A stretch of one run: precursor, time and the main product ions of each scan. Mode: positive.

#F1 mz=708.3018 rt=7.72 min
mz|I(rel)
299.0324|10.9
315.0476|6.1
317.0470|11.6
333.0660|7.1
383.0933|7.5
433.1266|9.8
651.2141|14.9
653.2109|10.1
667.2446|100.0
668.2488|28.8
668.7327|6.9
669.2402|46.1
670.2376|11.5
671.2242|6.2

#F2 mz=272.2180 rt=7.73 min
mz|I(rel)
130.0632|8.7
146.0621|20.8
147.0730|13.4
159.0725|100.0
160.0724|11.7
168.0900|9.5
171.0699|9.1
172.0793|40.3
175.0658|27.7
184.0781|64.1
185.0845|43.7
186.0639|14.3
188.0721|8.7
270.1884|98.3

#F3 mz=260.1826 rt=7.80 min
mz|I(rel)
146.0665|47.7
147.0767|26.5
156.0881|13.9
160.0712|25.2
172.0873|16.6
175.0641|100.0
177.0647|12.6
186.0940|23.8
188.0762|35.8
190.0828|14.6
200.1112|13.2
244.1182|18.5
248.7814|36.4
258.1479|33.8

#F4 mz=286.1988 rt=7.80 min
mz|I(rel)
105.0388|20.3
143.0720|27.6
144.0802|25.2
159.0690|38.2
172.0873|21.1
174.0580|21.9
175.0651|100.0
186.0566|86.2
198.0997|34.1
198.9946|25.2
202.0942|21.9
216.1087|21.1
217.1031|24.4
284.3441|23.6

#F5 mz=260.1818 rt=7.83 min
mz|I(rel)
144.0415|19.2
146.0605|11.0
156.1036|17.4
159.0723|20.3
162.0642|15.7
166.1517|11.0
172.1035|14.5
175.0664|100.0
176.0760|12.2
186.1084|20.3
188.0648|19.2
228.1438|30.2
242.1594|15.7
258.1527|46.5

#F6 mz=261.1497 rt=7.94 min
mz|I(rel)
133.0588|24.3
146.0680|52.4
147.0704|57.3
159.0686|26.2
160.0700|29.1
175.0630|100.0
176.0640|29.1
176.8175|20.4
186.0965|25.2
187.0950|26.2
188.0781|18.4
242.1584|33.0
246.1324|28.2

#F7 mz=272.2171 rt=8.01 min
mz|I(rel)
120.0497|17.1
159.0710|77.2
162.0783|16.5
168.0884|43.0
172.0787|100.0
184.0802|84.2
185.0849|38.0
186.0954|27.2
187.0938|15.8
188.0716|24.7
198.0960|19.0
199.0961|25.3
201.0963|17.1
270.1901|95.6

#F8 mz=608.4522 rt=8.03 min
mz|I(rel)
135.0087|55.9
158.9772|40.7
162.1190|40.7
226.9588|45.8
270.9215|39.0
366.9305|39.0
371.3763|39.0
395.2224|44.1
488.4137|45.8
506.5117|64.4
532.5754|100.0
550.9427|39.0
565.4606|50.9
567.1747|89.8

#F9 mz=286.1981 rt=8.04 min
mz|I(rel)
147.0721|35.7
153.1327|32.6
158.0623|26.5
159.0798|25.5
175.0618|66.3
176.0663|36.7
184.0807|49.0
186.0620|100.0
188.0749|55.1
199.1037|30.6
200.0709|30.6
201.1055|36.7
227.2128|35.7
284.3350|39.8

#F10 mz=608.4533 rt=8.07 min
mz|I(rel)
158.9612|81.5
226.9536|100.0
242.9360|96.3
283.3043|92.6
312.0107|81.5
565.1237|100.0
565.4610|70.4
605.4249|96.3
605.6915|74.1
606.4369|77.8

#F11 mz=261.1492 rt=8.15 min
mz|I(rel)
146.0650|16.9
147.0695|20.3
159.0690|16.9
160.0725|16.3
162.0625|16.9
172.0981|13.4
175.0671|100.0
176.0751|65.1
186.0990|36.0
188.1047|14.5
202.0924|14.5

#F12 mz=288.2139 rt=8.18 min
mz|I(rel)
146.0700|52.2
147.0732|28.0
159.0699|19.7
162.0604|44.6
172.0721|22.9
173.0808|22.9
175.0683|36.9
185.0858|19.7
186.0632|49.7
187.0509|19.7
188.0716|40.7
198.0982|24.8
202.0877|32.5
286.1859|100.0

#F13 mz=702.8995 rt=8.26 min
mz|I(rel)
90.9823|28.4
158.9668|22.9
226.9597|100.0
227.9671|5.5
288.1973|13.3
297.0183|9.6
324.0153|7.4
362.9292|11.8
518.8686|10.7
568.4227|8.9

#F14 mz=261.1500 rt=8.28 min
mz|I(rel)
146.0650|35.8
147.0693|35.0
159.0744|17.9
163.0627|22.0
172.0808|21.1
175.0680|100.0
176.0680|17.1
186.0958|49.6

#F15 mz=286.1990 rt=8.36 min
mz|I(rel)
116.0540|24.8
146.0543|19.6
158.0625|19.6
159.0704|19.0
170.0958|20.3
175.0686|100.0
176.0918|17.7
184.0723|22.9
185.0768|25.5
186.0621|99.4
188.0895|24.2
200.0946|22.2
201.0876|22.2
202.0875|31.4

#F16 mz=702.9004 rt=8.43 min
mz|I(rel)
130.1631|6.2
158.9648|30.5
159.9733|5.0
217.1110|4.6
226.9537|100.0
227.9629|11.2
276.9209|4.3
294.9456|10.0
362.9289|22.7
363.9740|5.9
378.9027|4.3
427.0981|4.3
545.4734|4.6
589.0836|5.2

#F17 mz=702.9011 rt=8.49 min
mz|I(rel)
90.9818|4.1
158.9715|17.3
226.9539|100.0
227.9528|4.7
294.9424|3.4
335.1783|3.3
360.9082|2.5
362.9259|24.6
363.9177|2.7
430.9146|7.5
432.9160|2.4
434.0840|2.3
565.1255|2.4

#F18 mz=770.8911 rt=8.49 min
mz|I(rel)
90.9797|4.3
158.9675|22.6
159.9660|3.0
200.9502|2.7
226.9541|100.0
270.1853|2.9
271.1921|4.3
288.1937|3.0
294.9319|3.8
310.1865|4.6
362.9272|29.9
430.9155|7.0
498.8840|2.9
607.0281|3.8

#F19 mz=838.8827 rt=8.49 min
mz|I(rel)
90.9763|5.7
91.9816|4.9
131.1546|5.0
158.9747|4.5
162.1258|5.5
172.1287|8.4
226.9529|100.0
227.9560|4.4
294.9387|13.3
362.9214|48.1
404.2805|5.0
430.9144|33.2
498.9189|4.7
566.8817|5.8

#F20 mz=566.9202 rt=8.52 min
mz|I(rel)
90.9800|14.9
123.1205|8.5
158.9678|24.7
226.9533|100.0
327.3365|6.3
362.9342|11.1
475.4252|7.6
521.3709|4.4
523.4324|8.2
525.4177|8.5
564.4723|9.5

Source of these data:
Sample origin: Pseudomonas aeruginosa
Instrument: microTOF LC
Strain: PA14
Genotype: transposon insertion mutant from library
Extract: ethyl acetate/methanol
Project: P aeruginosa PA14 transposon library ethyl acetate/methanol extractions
